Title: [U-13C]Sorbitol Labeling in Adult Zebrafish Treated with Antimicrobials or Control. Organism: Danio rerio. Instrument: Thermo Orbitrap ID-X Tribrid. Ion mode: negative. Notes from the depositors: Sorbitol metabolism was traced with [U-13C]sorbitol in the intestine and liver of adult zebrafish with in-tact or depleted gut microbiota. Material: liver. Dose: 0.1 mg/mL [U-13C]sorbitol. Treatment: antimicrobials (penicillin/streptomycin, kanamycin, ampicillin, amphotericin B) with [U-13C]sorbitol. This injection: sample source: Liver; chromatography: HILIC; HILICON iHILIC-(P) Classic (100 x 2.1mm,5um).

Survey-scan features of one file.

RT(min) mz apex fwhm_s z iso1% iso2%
17.20 174.952 1.4e4 2 - - -
17.21 73.030 2.3e4 4 - - -
17.21 173.424 3.0e3 15 - - -
17.22 116.035 3.4e3 27 - - -
17.22 115.041 3.2e3 10 - - -
17.23 68.996 4.8e4 7 - - -
17.24 256.961 5.5e3 8 - - -
17.24 156.950 3.0e3 31 - - -
17.25 111.020 4.2e3 4 - - -
17.26 174.951 1.0e4 4 - - -
17.26 113.989 4.3e3 9 - - -
17.27 68.996 3.9e4 4 - - -
17.27 78.959 3.1e4 12 - - -
17.27 120.038 1.9e4 7 - - -
17.30 112.999 6.6e3 5 - - -
17.32 73.030 2.2e4 4 - - -
17.32 121.031 6.9e3 20 - - -
17.35 174.961 2.8e4 20 - - -
17.35 147.030 3.8e3 19 - - -
17.35 89.026 3.1e3 14 - - -
17.42 174.952 1.4e4 7 - - -
17.47 125.900 4.0e4 2 - - -
17.49 243.011 3.7e3 15 - - -
17.51 174.991 4.3e3 27 - - -
17.52 78.959 2.7e4 3 - - -
17.53 99.008 2.9e3 2 - - -
17.55 78.959 2.5e4 2 - - -
17.58 196.976 5.2e3 12 - - -
17.58 173.424 3.0e3 19 - - -
17.59 78.959 2.3e4 4 - - -
17.60 112.052 6.1e3 6 1 8 -
17.60 196.977 3.4e3 5 - - -
17.60 256.949 3.1e3 9 - - -
17.62 125.900 3.5e4 2 - - -
17.62 78.959 2.6e4 8 - - -
17.63 120.038 1.8e4 8 - - -
17.63 174.951 9.5e3 3 - - -
17.63 99.007 6.7e3 2 - - -
17.63 294.915 3.1e3 14 - - -
17.64 202.026 3.4e3 8 - - -
17.64 156.950 3.3e3 30 - - -
17.65 94.981 3.8e4 3 - - -
17.67 120.038 2.0e4 24 - - -
17.69 83.025 2.2e4 6 - - -
17.71 68.996 5.1e4 28 - - -
17.71 114.936 4.9e4 83 - - -
17.71 125.900 4.4e4 15 - - -
17.71 113.000 3.0e3 4 - - -
17.75 78.959 2.8e4 7 - - -
17.75 174.952 1.2e4 7 - - -
17.76 106.041 3.4e3 3 - - -
17.76 130.060 3.1e3 6 - - -
17.78 88.004 3.0e3 7 - - -
17.82 121.032 7.3e3 4 - - -
17.82 141.014 3.7e3 5 - - -
17.83 302.051 1.3e4 8 1 14 -
17.83 496.027 7.5e3 9 - - -
17.86 151.043 3.2e3 27 - - -
17.87 117.020 3.9e3 3 - - -
17.88 99.007 3.1e3 5 - - -
17.91 121.031 7.1e3 10 - - -
17.91 174.965 6.5e3 3 - - -
17.91 114.020 3.0e3 8 - - -
17.92 73.029 2.7e4 50 - - -
17.95 125.900 3.7e4 6 - - -
17.95 151.043 3.0e3 8 - - -
17.96 75.009 3.0e3 2 - - -
17.98 78.959 2.3e4 8 - - -
17.98 243.011 3.5e3 6 - - -
17.99 118.993 2.0e4 84 - - -
17.99 121.031 7.7e3 8 - - -
18.00 119.037 1.2e4 25 - - -
18.02 94.981 3.1e4 4 - - -
18.02 101.025 5.0e3 4 - - -
18.02 173.424 3.1e3 10 - - -
18.03 174.959 4.9e4 4 - - -
18.04 82.041 3.3e3 4 - - -
18.04 156.950 3.1e3 13 - - -
18.05 114.936 4.5e4 6 - - -
18.05 78.959 2.6e4 8 - - -
18.05 416.867 4.1e3 174 - - -
18.05 151.043 3.3e3 13 - - -
18.07 174.966 3.2e3 14 - - -
18.08 121.031 7.3e3 5 - - -
18.08 103.956 3.0e3 57 - - -
18.09 88.004 3.6e3 9 - - -
18.11 147.030 3.3e3 4 - - -
18.13 112.999 1.0e4 34 - - -
18.15 141.020 9.1e3 80 - - -
18.16 173.423 3.0e3 13 - - -
18.17 113.989 3.0e3 14 - - -
18.19 174.951 1.1e4 4 - - -
18.21 128.010 3.2e3 6 - - -
18.22 120.038 1.8e4 4 - - -
18.23 78.959 2.4e4 4 - - -
18.24 270.103 3.1e3 11 - - -
18.25 125.900 4.2e4 16 - - -
18.25 78.959 2.8e4 11 - - -
18.28 141.014 3.0e3 7 - - -
18.31 119.039 2.9e3 6 - - -
18.32 114.936 4.9e4 14 - - -
18.32 125.900 3.9e4 10 - - -
18.33 155.002 9.1e4 28 1 1 2
18.33 103.040 3.4e4 145 - - -
18.33 88.004 3.5e3 2 - - -
18.33 110.024 3.3e3 30 - - -
18.33 147.030 3.1e3 20 - - -
18.33 173.424 3.0e3 14 - - -
18.34 116.035 3.4e3 63 - - -
18.38 174.949 3.3e3 13 - - -
18.39 505.979 3.1e3 14 - - -
18.41 78.959 2.3e4 3 - - -
18.43 78.959 2.4e4 5 - - -
18.44 156.949 3.2e3 19 - - -
18.44 151.043 3.1e3 36 - - -
18.45 68.996 4.2e4 4 - - -
18.45 174.960 2.7e4 70 - - -
18.45 174.952 1.3e4 2 - - -
18.45 119.037 1.3e4 16 - - -
18.45 99.008 3.2e3 7 - - -
18.49 78.959 1.5e4 5 - - -
18.50 121.031 5.6e3 2 - - -
18.51 126.031 3.1e3 110 - - -
18.53 155.002 8.6e4 2 - - -
18.54 174.951 8.4e3 3 - - -
18.55 174.952 1.3e4 6 - - -
18.55 119.037 1.1e4 11 - - -
18.55 141.020 9.2e3 29 - - -
18.56 458.820 3.3e3 14 - - -
18.57 414.856 7.5e3 13 - - -
18.58 130.060 3.7e3 8 - - -
18.58 158.925 3.4e3 11 - - -
18.58 590.820 2.9e3 8 - - -
18.59 240.895 4.9e3 12 - - -
18.59 82.041 4.0e3 7 - - -
18.60 99.007 3.6e3 4 - - -
18.61 121.031 6.0e3 6 1 13 -
18.61 113.000 3.8e3 5 - - -
18.62 260.873 1.2e4 11 - - -
18.62 436.838 6.1e3 13 - - -
18.63 238.885 4.3e3 8 - - -
18.63 173.423 3.1e3 21 - - -
18.66 174.952 1.1e4 5 - - -
18.68 238.899 4.0e3 5 - - -
18.70 256.961 5.8e3 4 - - -
18.71 120.038 1.7e4 8 - - -
18.72 118.993 2.0e4 43 - - -
18.72 174.962 1.8e4 3 - - -
18.72 121.031 7.0e3 11 - - -
18.72 174.964 5.7e3 4 - - -
18.72 112.052 5.2e3 7 - - -
18.72 78.958 3.3e3 5 - - -
18.73 113.989 3.6e3 8 - - -
18.74 68.996 4.3e4 2 - - -
18.75 120.038 1.8e4 8 1 10 -
18.75 101.024 1.7e4 140 - - -
18.75 147.030 3.1e3 19 - - -
18.77 94.981 2.9e4 4 - - -
18.77 174.951 5.8e3 5 - - -
18.78 68.996 5.1e4 7 - - -
18.78 78.959 2.7e4 13 - - -
18.78 174.952 1.2e4 5 - - -
18.83 155.002 9.1e4 31 - - -
18.84 88.004 5.4e3 92 - - -
18.84 174.991 4.3e3 6 - - -
18.84 173.423 3.1e3 16 - - -
18.85 121.031 7.8e3 9 - - -
18.85 248.975 3.4e3 7 - - -
18.86 111.020 3.2e3 6 - - -
18.87 174.993 3.7e3 10 - - -
18.88 99.007 6.0e3 4 - - -
18.88 88.004 3.1e3 8 - - -
18.88 272.926 3.1e3 5 - - -
18.93 78.959 2.2e4 8 - - -
18.93 119.037 1.2e4 16 - - -
18.94 147.030 3.5e3 5 - - -
18.97 119.038 3.8e3 18 - - -
19.01 115.041 3.3e3 10 - - -
19.02 125.900 3.7e4 5 - - -
19.03 121.031 6.8e3 5 - - -
19.04 68.996 4.7e4 4 - - -
19.05 174.968 2.9e3 14 - - -
19.07 114.936 5.4e4 2 - - -
19.07 124.041 4.7e3 4 - - -
19.08 121.031 7.9e3 17 - - -
19.08 99.020 3.0e3 8 - - -
19.09 130.060 3.0e3 6 - - -
19.10 125.900 3.7e4 5 - - -
19.11 78.959 2.3e4 8 - - -
19.12 88.004 3.3e3 3 - - -
19.13 174.952 1.5e4 4 - - -
19.13 109.041 3.5e3 7 - - -
19.13 156.949 3.4e3 39 - - -
19.17 99.007 3.3e3 4 - - -
19.18 120.038 2.2e4 4 - - -
19.18 243.011 5.0e3 5 - - -
19.20 174.951 1.1e4 5 - - -
19.20 76.970 3.2e3 5 - - -
19.21 117.020 4.4e3 3 - - -
19.22 68.996 4.3e4 3 - - -
19.23 147.030 3.0e3 4 - - -
19.24 125.900 4.4e4 9 - - -
19.24 174.952 1.3e4 5 - - -
19.26 78.959 2.1e4 8 - - -
19.26 120.038 1.9e4 4 - - -
19.26 103.956 3.2e3 8 - - -
19.27 111.020 3.6e3 11 - - -
19.29 68.996 5.0e4 2 - - -
19.30 118.993 2.1e4 41 - - -
19.30 174.949 3.7e3 5 - - -
19.34 120.038 1.9e4 11 - - -
19.35 121.031 7.1e3 5 - - -
19.36 78.959 2.3e4 5 - - -
19.39 125.900 3.5e4 5 - - -
19.39 121.031 8.0e3 2 - - -
19.42 78.959 2.5e4 7 - - -
19.44 174.952 1.1e4 5 - - -
19.44 121.031 7.8e3 4 - - -
